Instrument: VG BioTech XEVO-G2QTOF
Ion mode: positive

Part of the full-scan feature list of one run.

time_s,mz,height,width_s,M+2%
185,252.145,1.5e2,10,-
185,354.107,1.4e2,8,-
186,179.034,5.0e2,7,-
186,762.104,4.3e2,6,-
186,171.101,2.3e2,10,-
186,135.042,1.7e2,9,-
186,135.081,1.5e2,9,-
188,171.097,2.9e2,10,-
188,252.142,1.3e2,8,-
190,633.218,3.2e2,9,-
190,446.179,2.9e2,7,-
190,490.222,2.3e2,11,-
190,210.090,2.1e2,3,-
190,602.224,1.6e2,9,-
190,130.049,1.5e2,14,-
191,249.119,4.6e2,12,-
191,280.144,4.3e2,8,-
191,466.135,1.7e2,4,-
191,361.182,1.6e2,3,-
192,615.183,3.2e2,3,-
192,127.075,3.1e2,10,-
192,336.129,2.5e2,6,-
192,169.979,1.7e2,3,-
192,659.211,1.6e2,8,-
192,631.216,4.5e2,5,-
192,174.185,3.3e2,5,-
192,110.020,2.8e2,9,-
192,143.038,1.6e2,4,-
193,461.191,4.4e2,2,-
193,602.209,3.1e2,3,-
193,171.992,1.4e2,7,-
193,609.201,3.1e2,15,-
193,599.171,1.7e2,8,-
194,130.962,1.6e2,6,-
194,202.950,1.5e2,12,-
194,191.107,1.5e2,1,-
194,497.244,1.2e2,7,-
194,350.116,2.2e2,2,-
194,211.130,1.8e2,4,-
194,485.205,1.2e2,5,-
194,486.201,3.9e2,6,-
194,281.144,1.5e2,4,-
194,213.080,1.3e2,5,-
196,205.087,3.4e2,5,-
196,207.102,2.0e2,9,-
197,442.126,5.1e2,5,-
197,500.242,4.1e2,8,-
197,457.074,3.8e2,4,-
197,403.157,3.1e2,5,-
197,115.039,2.9e2,3,-
197,438.169,2.4e2,5,-
197,128.951,2.2e2,5,-
197,605.211,1.9e2,7,-
197,457.092,1.8e2,3,-
198,423.174,5.1e2,5,-
198,134.057,2.7e2,5,-
198,250.134,2.6e2,5,-
198,206.081,2.6e2,2,-
198,127.037,2.3e2,3,-
199,145.051,2.1e2,5,-
199,280.146,1.5e2,4,-
199,440.168,2.9e2,4,-
199,368.128,2.1e2,6,-
199,167.104,2.0e2,4,-
199,319.127,2.5e2,4,-
199,195.065,2.5e2,7,-
199,425.155,1.9e2,5,-
199,130.969,2.7e2,2,-
199,385.185,2.6e2,2,-
199,350.106,2.3e2,3,-
199,490.173,1.8e2,6,-
199,562.235,1.6e2,5,-
199,131.085,1.4e2,5,-
199,125.058,1.4e2,2,-
199,294.122,1.3e2,2,-
200,344.148,4.3e2,4,-
200,441.105,2.2e2,2,-
200,617.227,1.9e2,4,-
200,470.207,1.5e2,3,-
200,206.085,1.2e2,2,-
200,385.200,2.9e2,4,-
200,175.559,1.4e2,3,-
200,439.156,1.3e2,7,-
201,250.130,3.3e2,10,-
201,634.232,3.2e2,4,-
201,351.119,2.2e2,1,-
201,424.152,2.2e2,2,-
201,210.122,1.8e2,5,-
201,506.182,1.8e2,3,-
201,497.220,2.6e2,4,-
201,497.243,4.8e2,3,37
201,265.154,3.6e2,16,-
201,167.106,3.3e2,4,-
201,476.189,1.9e2,6,-
201,638.254,1.8e2,3,-
201,564.265,1.3e2,3,-
202,415.139,3.5e2,4,-
202,128.950,3.0e2,6,-
202,347.127,2.3e2,6,-
202,420.178,1.8e2,5,-
202,455.152,1.5e2,6,-
202,631.218,1.2e2,6,-
202,169.050,2.3e2,8,-
203,449.036,4.0e2,5,-
203,154.989,2.3e2,8,-
203,496.210,2.3e2,15,-
203,329.106,2.1e2,5,-
203,440.176,1.6e2,12,-
203,615.212,1.4e2,9,-
203,466.205,1.2e2,10,-
205,383.098,4.8e2,4,-
205,502.228,4.0e2,5,-
205,193.070,3.2e2,4,-
205,443.180,1.4e2,13,-
206,385.110,4.8e2,4,-
206,469.225,2.8e2,6,-
206,562.251,1.3e2,8,-
206,207.107,1.2e2,4,-
206,197.079,2.8e2,3,-
206,351.115,2.4e2,7,-
206,141.957,1.8e2,13,-
206,280.138,1.2e2,6,-
207,341.134,4.2e2,3,-
207,602.201,1.9e2,5,-
207,456.191,1.5e2,9,-
207,435.184,1.2e2,7,-
208,209.154,3.9e2,8,-
208,169.974,2.9e2,6,-
208,193.123,2.5e2,6,-
208,440.118,2.4e2,3,-
208,143.042,1.5e2,9,-
208,368.123,1.5e2,8,-
208,147.115,5.0e2,6,-
208,179.143,3.8e2,3,-
208,123.117,2.9e2,4,-
208,429.156,2.8e2,6,-
208,426.099,2.1e2,7,-
208,151.074,1.9e2,4,-
208,389.143,1.9e2,4,-
208,229.144,1.8e2,5,-
208,645.225,1.7e2,9,-
208,822.310,1.5e2,6,-
208,171.993,1.5e2,3,-
209,151.146,3.8e2,3,-
209,95.086,2.6e2,4,-
209,605.239,2.2e2,5,-
209,127.038,2.0e2,4,-
209,113.059,1.9e2,6,-
209,259.079,1.8e2,5,-
209,85.028,1.5e2,5,-
209,97.028,1.5e2,6,-
209,650.229,1.4e2,8,-
209,115.037,1.2e2,4,-
210,163.059,2.6e2,5,-
210,459.208,2.3e2,4,-
211,233.085,4.8e2,5,-
211,121.064,2.5e2,17,-
211,501.247,2.2e2,5,-
211,145.049,1.2e2,8,-
213,484.193,2.8e2,5,-
213,112.018,2.3e2,5,-
213,179.104,1.5e2,6,-
213,359.168,4.0e2,5,-
214,130.966,3.8e2,6,-
214,110.018,3.0e2,14,-
214,149.930,1.4e2,7,-
214,217.128,1.7e2,3,-
214,633.208,1.3e2,2,-
214,111.018,3.8e2,2,-
214,463.158,2.9e2,6,-
214,182.986,2.4e2,2,-
214,560.241,2.2e2,3,-
214,295.102,1.9e2,2,-
214,121.099,1.6e2,5,-
214,219.170,1.5e2,1,-
214,127.075,1.5e2,2,-
215,498.232,3.3e2,6,-
215,240.158,3.2e2,3,-
215,250.133,2.6e2,6,-
215,859.310,1.8e2,2,-
215,653.237,1.3e2,5,-
215,130.006,2.7e2,2,-
215,465.166,2.0e2,5,-
215,160.098,1.7e2,2,-
215,345.136,1.3e2,3,-
216,109.101,4.1e2,4,-
216,373.132,3.7e2,4,-
216,217.161,2.2e2,4,-
216,456.182,2.1e2,7,-
216,485.099,1.7e2,3,-
216,201.146,1.4e2,4,-
216,112.015,1.4e2,4,-
216,642.271,1.4e2,3,-
216,401.160,4.9e2,3,-
216,438.146,4.7e2,4,-
216,265.110,3.9e2,2,-
216,606.279,3.8e2,4,-
216,373.124,2.6e2,8,-
216,249.120,2.2e2,7,-
216,322.127,1.8e2,3,-
